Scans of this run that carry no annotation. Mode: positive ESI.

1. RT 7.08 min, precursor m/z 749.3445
strong (>30%): 69.035 155.069 241.106 749.336
medium (5-30%): 327.145 413.183 517.210 517.239 603.260 717.217

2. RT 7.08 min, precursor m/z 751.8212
strong (>30%): 69.034 155.070 539.211 751.818
medium (5-30%): 367.141 385.146 402.111 453.175 487.134 711.275

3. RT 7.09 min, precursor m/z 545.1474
strong (>30%): 545.147
medium (5-30%): 291.103 292.104 323.131 324.130 488.154 489.149 517.165 528.136 528.158

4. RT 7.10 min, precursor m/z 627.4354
strong (>30%): 163.077 280.261 330.174
medium (5-30%): 159.084 179.075 193.088 193.099 330.209 565.235 627.444

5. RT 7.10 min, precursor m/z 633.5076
strong (>30%): 320.260 336.239
medium (5-30%): 220.128 318.209 318.247 320.278 321.272 336.114 338.246
weak (<5%): 279.235

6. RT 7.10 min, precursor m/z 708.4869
strong (>30%): 277.218 413.218 691.457
medium (5-30%): 89.060 133.088 221.136 318.240 395.190 673.384 691.406

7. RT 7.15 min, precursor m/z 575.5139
strong (>30%): 193.085 279.229 291.104 296.257 393.174
medium (5-30%): 161.057 179.068 261.216 318.241 323.131

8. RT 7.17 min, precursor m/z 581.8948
strong (>30%): 193.086 194.088 318.228 522.362
medium (5-30%): 86.096 161.058 162.061 168.136 308.189 547.304

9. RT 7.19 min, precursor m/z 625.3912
strong (>30%): 296.259 625.387
medium (5-30%): 261.217 278.252 279.231 318.237 330.170 347.234
weak (<5%): 161.126 278.238

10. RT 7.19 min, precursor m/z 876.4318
strong (>30%): 318.240 581.270
medium (5-30%): 161.063 193.088 581.322 582.279 625.381 876.425
weak (<5%): 163.080 279.238

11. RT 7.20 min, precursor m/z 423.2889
strong (>30%): 135.045 311.091 367.156
medium (5-30%): 171.085 177.054 191.107 203.076 219.099 221.119 279.065

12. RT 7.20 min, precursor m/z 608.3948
strong (>30%): 296.256
medium (5-30%): 261.223 278.246 279.234 297.260 608.396
weak (<5%): 243.211 433.337 451.315 469.341

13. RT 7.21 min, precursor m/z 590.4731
strong (>30%): 295.226 296.257 573.294
medium (5-30%): 109.099 277.221 279.233 297.270 302.201 308.201 320.274

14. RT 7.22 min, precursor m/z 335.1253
strong (>30%): 335.123
medium (5-30%): 317.176 317.187
weak (<5%): 95.085

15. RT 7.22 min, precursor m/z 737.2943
strong (>30%): 681.225
medium (5-30%): 341.098 343.114 365.100 537.354 613.162 613.200 625.161 669.228 719.264

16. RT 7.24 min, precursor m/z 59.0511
strong (>30%): 43.020
medium (5-30%): 41.041 42.015 44.027 53.004

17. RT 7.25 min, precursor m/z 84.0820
strong (>30%): 42.037
medium (5-30%): 41.043 43.058 57.938
weak (<5%): 68.048

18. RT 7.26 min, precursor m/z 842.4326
strong (>30%): 131.048 161.059 163.079 199.078 439.232 585.241 603.252 687.340 705.343
medium (5-30%): 483.199

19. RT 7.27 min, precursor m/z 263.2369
strong (>30%): 67.055 79.056 81.069 93.072 95.084 109.099 121.099 147.114
medium (5-30%): 91.053 107.082

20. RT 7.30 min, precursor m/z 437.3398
strong (>30%): 391.342 437.337
medium (5-30%): 95.093 109.101 145.103 149.132 187.141 201.168 255.213 345.175

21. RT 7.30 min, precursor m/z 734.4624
strong (>30%): 296.260 318.245 439.221 734.468
medium (5-30%): 261.159 279.228 334.215 437.332 717.323
weak (<5%): 439.284

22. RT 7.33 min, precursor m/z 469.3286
strong (>30%): 469.327
medium (5-30%): 81.066 133.104 135.116 172.122 173.080 179.982 225.170 423.345 451.340

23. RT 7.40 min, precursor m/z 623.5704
strong (>30%): 263.239 280.263 291.266 298.273 308.292
medium (5-30%): 163.147 214.179 245.229 281.246 299.285

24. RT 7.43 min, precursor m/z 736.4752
strong (>30%): 263.240 280.261 298.273 383.148 439.209
medium (5-30%): 151.072 200.160 233.079 245.226 281.240

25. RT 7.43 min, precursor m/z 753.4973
strong (>30%): 280.262 298.273
medium (5-30%): 184.170 245.221 263.232 281.251 383.150 439.208
weak (<5%): 198.183 440.213

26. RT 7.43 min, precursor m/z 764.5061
strong (>30%): 308.293 383.145
medium (5-30%): 203.099 205.118 233.081 291.271 439.207 439.231
weak (<5%): 151.073 291.232

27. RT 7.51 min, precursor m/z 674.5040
strong (>30%): 133.088 657.469 674.514
medium (5-30%): 89.060 199.201 348.298 503.312 621.444 639.593 657.501

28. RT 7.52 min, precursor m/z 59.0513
strong (>30%): 43.021
medium (5-30%): 41.043 42.013 59.051
weak (<5%): 42.027 44.031 44.034 53.005 54.015

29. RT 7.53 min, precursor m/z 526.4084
strong (>30%): 256.264 526.412
medium (5-30%): 197.075 227.198
weak (<5%): 169.084 169.093 229.125 229.132 229.143 274.268

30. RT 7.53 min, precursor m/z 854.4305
strong (>30%): 351.122 453.186
medium (5-30%): 319.096 321.111 347.135 421.172 557.253 717.349 735.353 808.573

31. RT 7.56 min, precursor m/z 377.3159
strong (>30%): 80.051
medium (5-30%): 95.089 109.098 121.106 187.069
weak (<5%): 145.099

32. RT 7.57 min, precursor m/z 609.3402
strong (>30%): 609.334
medium (5-30%): 355.070 568.299
weak (<5%): 139.077 312.340 355.085 429.180

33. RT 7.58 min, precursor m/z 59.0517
strong (>30%): 43.021
medium (5-30%): 41.043 42.012 59.049
weak (<5%): 44.034 53.006

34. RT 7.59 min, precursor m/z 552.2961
strong (>30%): 107.050 121.067 133.064 163.074
medium (5-30%): 145.064 149.060 171.077 177.093 325.141 552.292

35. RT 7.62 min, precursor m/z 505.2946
strong (>30%): 505.294
medium (5-30%): 146.104 177.047 177.060 441.327
weak (<5%): 79.053 111.114 123.118 145.028

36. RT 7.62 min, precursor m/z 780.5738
strong (>30%): 263.239 280.262 298.277 455.247 483.325
medium (5-30%): 245.220 281.246 299.274 331.164 682.519

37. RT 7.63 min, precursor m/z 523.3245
strong (>30%): 177.055
medium (5-30%): 117.035 145.028 184.072 280.266 505.310 505.331 505.371 523.320
weak (<5%): 344.276

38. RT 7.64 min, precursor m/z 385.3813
strong (>30%): 60.083 155.104 291.269 308.302
medium (5-30%): 109.101 147.115

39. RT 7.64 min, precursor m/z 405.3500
strong (>30%): 80.052
medium (5-30%): 95.084 107.052 119.083 133.066 134.069 263.156
weak (<5%): 81.072 108.054 308.297

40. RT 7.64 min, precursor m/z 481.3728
strong (>30%): 481.367
medium (5-30%): 45.040 89.064 133.088 419.293 463.281
weak (<5%): 119.088 147.117

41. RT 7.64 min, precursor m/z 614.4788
strong (>30%): 256.270 320.255
medium (5-30%): 263.233 280.262 281.272 298.279 299.265 317.203 573.284 614.484

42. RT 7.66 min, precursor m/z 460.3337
strong (>30%): 255.146 297.199 339.243 381.287 460.335
medium (5-30%): 80.049 94.068 136.111 213.103 407.350

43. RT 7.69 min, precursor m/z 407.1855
strong (>30%): 153.018 333.112 351.121 407.181
medium (5-30%): 171.077 179.038 195.083 199.111 213.088 293.191

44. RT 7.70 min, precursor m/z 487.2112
strong (>30%): 402.109 403.120 445.159 487.207
medium (5-30%): 387.091 401.096 403.091 403.157 429.137 444.158

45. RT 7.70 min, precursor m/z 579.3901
strong (>30%): 255.212 435.282 579.384
medium (5-30%): 147.114 161.129 273.225 301.132 381.319 435.266 561.293

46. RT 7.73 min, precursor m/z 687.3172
strong (>30%): 451.152 483.175 585.248
medium (5-30%): 137.060 161.063 289.096 321.118 322.121 346.271 391.131

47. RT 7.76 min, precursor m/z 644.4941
strong (>30%): 348.287 644.488
medium (5-30%): 89.061 133.083 309.184 346.266 347.265 439.327 459.282 459.300

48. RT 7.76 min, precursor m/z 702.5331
strong (>30%): 666.603 684.605 702.537
medium (5-30%): 133.088 384.322 385.328 401.344 402.344 402.360 540.314

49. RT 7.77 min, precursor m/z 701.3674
strong (>30%): 401.352 665.592
medium (5-30%): 105.071 131.088 355.304 384.324 539.320 571.357 665.629 683.620

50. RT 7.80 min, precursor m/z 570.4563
strong (>30%): 371.230 553.441 570.449
medium (5-30%): 71.090 89.061 107.050 133.084 177.111 509.401 553.478

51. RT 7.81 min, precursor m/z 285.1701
strong (>30%): 121.014
medium (5-30%): 75.027 104.984 118.999 119.086 137.009 203.095
weak (<5%): 95.088 149.127 253.221

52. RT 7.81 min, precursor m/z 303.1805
strong (>30%): 121.014 203.093
medium (5-30%): 75.028 104.983 105.073 118.998 285.175
weak (<5%): 91.057 107.089 219.084

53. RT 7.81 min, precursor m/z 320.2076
strong (>30%): 121.013 203.089 285.169
medium (5-30%): 118.999 120.084 137.005 320.209
weak (<5%): 57.073 274.209 303.173

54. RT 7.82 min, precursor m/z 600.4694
strong (>30%): 89.061 415.251 583.430 600.463
medium (5-30%): 45.036 109.099 133.086 177.114 564.433
weak (<5%): 151.093

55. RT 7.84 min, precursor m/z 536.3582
strong (>30%): 281.049
medium (5-30%): 73.050 119.052 119.086 147.064 209.081 326.978 341.005 341.034 415.038

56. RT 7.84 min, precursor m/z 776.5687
strong (>30%): 776.561
medium (5-30%): 177.108 311.273
weak (<5%): 133.080 203.107 447.278

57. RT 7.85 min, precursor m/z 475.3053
strong (>30%): 69.075 133.065 147.075 159.078 177.089 189.088 201.099 215.147 381.301 457.292

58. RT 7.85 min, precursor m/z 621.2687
strong (>30%): 621.271
medium (5-30%): 324.287 533.250 561.237 561.268 593.274
weak (<5%): 292.230 325.290 446.203 447.222

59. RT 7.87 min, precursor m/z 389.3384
strong (>30%): 60.084 73.052 91.058 107.051 107.072 131.047 133.073 135.117 356.066
medium (5-30%): 207.032

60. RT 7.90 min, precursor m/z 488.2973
strong (>30%): 299.255 407.330 425.342
medium (5-30%): 109.102 189.166 231.178 245.152 435.334 453.334 471.342

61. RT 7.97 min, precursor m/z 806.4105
strong (>30%): 289.086 321.112 483.176 585.253
medium (5-30%): 307.097 322.127 337.117 423.173 433.138 806.414

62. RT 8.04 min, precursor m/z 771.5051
strong (>30%): 111.083 305.241 515.336 653.252 653.281 685.302 771.506
medium (5-30%): 187.153 653.300 753.452

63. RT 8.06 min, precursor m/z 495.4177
strong (>30%): 180.138 198.149 280.258
medium (5-30%): 89.065 149.131 170.122 170.152 216.156
weak (<5%): 107.087 149.103

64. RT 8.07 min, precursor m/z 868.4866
strong (>30%): 229.141 455.224 850.525
medium (5-30%): 87.082 127.036 173.153 343.222 425.341 491.264 674.250

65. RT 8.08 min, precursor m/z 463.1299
strong (>30%): 207.033 223.064 281.051
medium (5-30%): 73.049 149.043 265.016 266.998 297.077 355.072 429.098

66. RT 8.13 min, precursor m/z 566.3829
strong (>30%): 254.246
medium (5-30%): 83.088 111.115 145.056 219.210 237.224 422.236 548.391
weak (<5%): 137.136 566.389

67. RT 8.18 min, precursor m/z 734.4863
strong (>30%): 348.296 409.202 717.334
medium (5-30%): 155.071 173.078 401.253 409.327 481.357 481.383 717.376

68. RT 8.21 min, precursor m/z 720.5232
strong (>30%): 395.177 685.486
medium (5-30%): 269.211 325.237 343.244 348.301 401.346 402.354 467.284 667.604

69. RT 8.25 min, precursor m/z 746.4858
strong (>30%): 395.195 665.600 746.479
medium (5-30%): 374.311 384.324 401.344 505.204 543.259 599.320 617.323

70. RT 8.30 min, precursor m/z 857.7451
strong (>30%): 299.236 438.863 578.495
medium (5-30%): 289.192 299.734 436.272 439.368 577.394 578.375 578.989

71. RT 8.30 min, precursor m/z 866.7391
strong (>30%): 299.231 337.193 447.849 448.347 587.476 587.981
medium (5-30%): 307.226 307.721 338.189 578.495

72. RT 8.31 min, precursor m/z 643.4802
strong (>30%): 318.211 364.218
medium (5-30%): 364.096 643.483
weak (<5%): 150.091 181.100

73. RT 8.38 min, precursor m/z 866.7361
strong (>30%): 337.193 447.855 587.480 587.983
medium (5-30%): 279.255 302.255 307.733 336.186 448.355 587.506

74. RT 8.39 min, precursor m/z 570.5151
strong (>30%): 291.247 430.876 431.398 553.439 570.521
medium (5-30%): 109.104 291.754 300.253 302.229 302.250

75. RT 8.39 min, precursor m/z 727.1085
strong (>30%): 336.188 337.190
medium (5-30%): 245.227 279.272 307.729 334.157 447.847 448.274 587.479 587.980

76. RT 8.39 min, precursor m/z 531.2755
strong (>30%): 119.086
medium (5-30%): 133.068 252.166
weak (<5%): 111.042 129.054 181.104 263.137

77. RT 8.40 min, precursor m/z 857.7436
strong (>30%): 299.236 438.865 578.492
medium (5-30%): 299.740 439.361 578.992
weak (<5%): 301.334 308.261 578.460 579.271

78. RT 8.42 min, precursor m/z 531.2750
strong (>30%): 119.085
medium (5-30%): 77.044 133.067 224.128 252.148 263.121 337.309 531.272
weak (<5%): 69.033 83.048

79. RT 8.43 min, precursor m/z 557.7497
strong (>30%): 149.025 256.263
medium (5-30%): 95.084 121.105 245.220 263.235 278.247 279.160 280.264 540.426

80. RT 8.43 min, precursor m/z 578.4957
strong (>30%): 245.230 263.237 280.268 281.254 299.236 299.256 299.736 437.319
medium (5-30%): 83.084 439.368

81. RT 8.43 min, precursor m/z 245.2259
strong (>30%): 79.054 81.070 91.054 93.069 95.085 105.069 119.083 133.101 147.115 245.223

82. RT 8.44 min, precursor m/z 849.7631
strong (>30%): 291.251 430.878 570.503 571.003
medium (5-30%): 291.748 431.380 439.868 439.897 440.385 832.544

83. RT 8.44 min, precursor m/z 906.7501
strong (>30%): 348.238 627.496
medium (5-30%): 291.251 302.229 906.744
weak (<5%): 300.260 349.244 570.507 570.534 609.422

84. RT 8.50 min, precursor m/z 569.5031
strong (>30%): 302.246
medium (5-30%): 290.248
weak (<5%): 119.092 121.100 133.089 181.084 280.274 290.207 533.468 551.440

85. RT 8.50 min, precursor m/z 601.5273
strong (>30%): 305.249 322.279
medium (5-30%): 263.241 566.407
weak (<5%): 105.067 121.104 245.226 280.261 322.248 583.415

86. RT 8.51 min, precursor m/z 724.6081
strong (>30%): 409.328 427.341 724.604
medium (5-30%): 280.264 353.304
weak (<5%): 245.224 263.235 335.295 445.352 707.509

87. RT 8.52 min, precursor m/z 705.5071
strong (>30%): 336.179 425.349 426.257 426.342 634.453
medium (5-30%): 159.116 365.256 391.304 407.340 687.419

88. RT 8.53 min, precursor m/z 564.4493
strong (>30%): 529.405
medium (5-30%): 335.332 345.320 363.326 381.333 437.359 455.370 511.394
weak (<5%): 109.100 285.297

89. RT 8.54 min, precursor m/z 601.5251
strong (>30%): 305.244 322.273
medium (5-30%): 263.244 280.269
weak (<5%): 95.089 161.135 189.126 221.154 304.270 305.275

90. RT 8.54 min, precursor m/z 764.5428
strong (>30%): 313.274
medium (5-30%): 449.259 467.319 485.290 747.480 764.542
weak (<5%): 467.264 485.332 485.362 485.386

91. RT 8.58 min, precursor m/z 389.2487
strong (>30%): 105.033 389.249
medium (5-30%): 77.038 105.068 133.060 133.091 135.119 189.090 237.091 268.002

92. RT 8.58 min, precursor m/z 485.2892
strong (>30%): 313.275
medium (5-30%): 69.075 155.015 449.262 450.398
weak (<5%): 81.069 95.087 275.156 467.423 485.287

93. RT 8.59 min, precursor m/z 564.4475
strong (>30%): 529.407
medium (5-30%): 335.329 363.327 381.339 437.360 455.369 511.388
weak (<5%): 81.071 135.116 437.383

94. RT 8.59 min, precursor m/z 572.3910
strong (>30%): 210.149
medium (5-30%): 135.122 251.203 269.208 537.429 554.451 555.438
weak (<5%): 223.208 555.354 555.385

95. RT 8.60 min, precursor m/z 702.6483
strong (>30%): 666.599
medium (5-30%): 384.327 385.331 386.338 401.352 402.355 667.611 684.604 685.619
weak (<5%): 355.297

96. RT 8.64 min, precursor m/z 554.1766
strong (>30%): 223.065 266.999 281.052 355.072 371.101
medium (5-30%): 73.049 207.033 265.018 297.083
weak (<5%): 341.028

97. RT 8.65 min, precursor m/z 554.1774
strong (>30%): 223.062 266.998 281.051 355.069 371.099
medium (5-30%): 73.049 207.031 265.019 297.080 341.018

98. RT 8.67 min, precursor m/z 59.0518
strong (>30%): 43.020
medium (5-30%): 42.013 53.001
weak (<5%): 41.041 41.044 44.029 59.050

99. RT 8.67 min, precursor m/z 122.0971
strong (>30%): 79.056 106.066 122.097
medium (5-30%): 53.042 77.040 81.070 107.074 120.079
weak (<5%): 65.041 80.052

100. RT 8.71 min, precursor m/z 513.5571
strong (>30%): 256.263 257.267 258.270
weak (<5%): 88.077 102.092

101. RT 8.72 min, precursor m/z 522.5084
strong (>30%): 267.245 394.875 403.881 522.506
medium (5-30%): 256.260 267.758 276.211 278.234 395.371 481.355

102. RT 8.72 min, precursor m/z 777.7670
strong (>30%): 394.876 522.503 523.005
medium (5-30%): 395.378 403.882
weak (<5%): 267.243 267.746 278.239 404.384

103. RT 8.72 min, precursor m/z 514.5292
strong (>30%): 256.263 257.267 258.270 259.273
weak (<5%): 88.076 89.079 102.092

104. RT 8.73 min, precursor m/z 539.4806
strong (>30%): 256.265 257.268 258.271 283.285 284.292
medium (5-30%): 282.280 411.855 539.474
weak (<5%): 249.256 267.262

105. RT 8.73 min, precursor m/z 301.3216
strong (>30%): 46.068
medium (5-30%): 88.074 123.115
weak (<5%): 69.072

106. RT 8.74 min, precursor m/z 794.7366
strong (>30%): 256.264 411.845 539.474 539.973 567.433
medium (5-30%): 257.276 411.354 412.352 539.497 567.412

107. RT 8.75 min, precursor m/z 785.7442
strong (>30%): 309.206 486.368 625.565 767.612
medium (5-30%): 177.053

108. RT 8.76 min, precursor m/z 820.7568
strong (>30%): 256.269 257.264 282.281 283.281 284.288 545.247
medium (5-30%): 521.422 535.271 538.508 538.541

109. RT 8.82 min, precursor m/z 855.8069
strong (>30%): 433.902 574.536 575.033
medium (5-30%): 293.265 340.398 395.393 413.397 434.400 442.903
weak (<5%): 434.907

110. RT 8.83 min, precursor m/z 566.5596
strong (>30%): 283.283 284.286 285.288
medium (5-30%): 97.102 247.243 248.247 249.248 266.256 267.260 282.280

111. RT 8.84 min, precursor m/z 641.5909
strong (>30%): 318.280 360.326
medium (5-30%): 276.229 360.298
weak (<5%): 276.246 361.332 588.505 623.437

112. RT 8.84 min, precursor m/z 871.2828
strong (>30%): 282.281 308.738 309.239 449.381 449.875 590.008 590.505
medium (5-30%): 308.242 590.427 590.525

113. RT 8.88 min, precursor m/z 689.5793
strong (>30%): 221.176 250.181 266.172 406.297 408.309
medium (5-30%): 81.020 362.297 362.315 671.452 689.580

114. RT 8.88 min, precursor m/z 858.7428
strong (>30%): 379.395 415.415 577.464
medium (5-30%): 361.385 397.407
weak (<5%): 97.103 111.117 123.118 125.133 577.379

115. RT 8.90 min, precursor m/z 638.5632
strong (>30%): 132.101 282.276 339.292
medium (5-30%): 247.236 247.245 265.253 357.298 603.450 620.461 638.565

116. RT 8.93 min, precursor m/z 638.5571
strong (>30%): 132.103 282.279
medium (5-30%): 247.246 265.256 283.273 339.285 339.322 603.463 603.516 620.516

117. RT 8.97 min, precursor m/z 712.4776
strong (>30%): 163.061 255.108 282.281 431.311 694.595
medium (5-30%): 145.053 431.354 659.460 677.542 694.521

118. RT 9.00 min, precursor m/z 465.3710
strong (>30%): 80.051 133.067 465.366
medium (5-30%): 133.090 135.077 147.078 181.086 325.986 342.016 447.407

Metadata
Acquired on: TripleTOF 5600
Sample: method: positive mode, TripleTOF 5600; run type: pooled QC
Dataset: Nitrogen deposition soil samples
Keywords: untargeted soil metabolomics
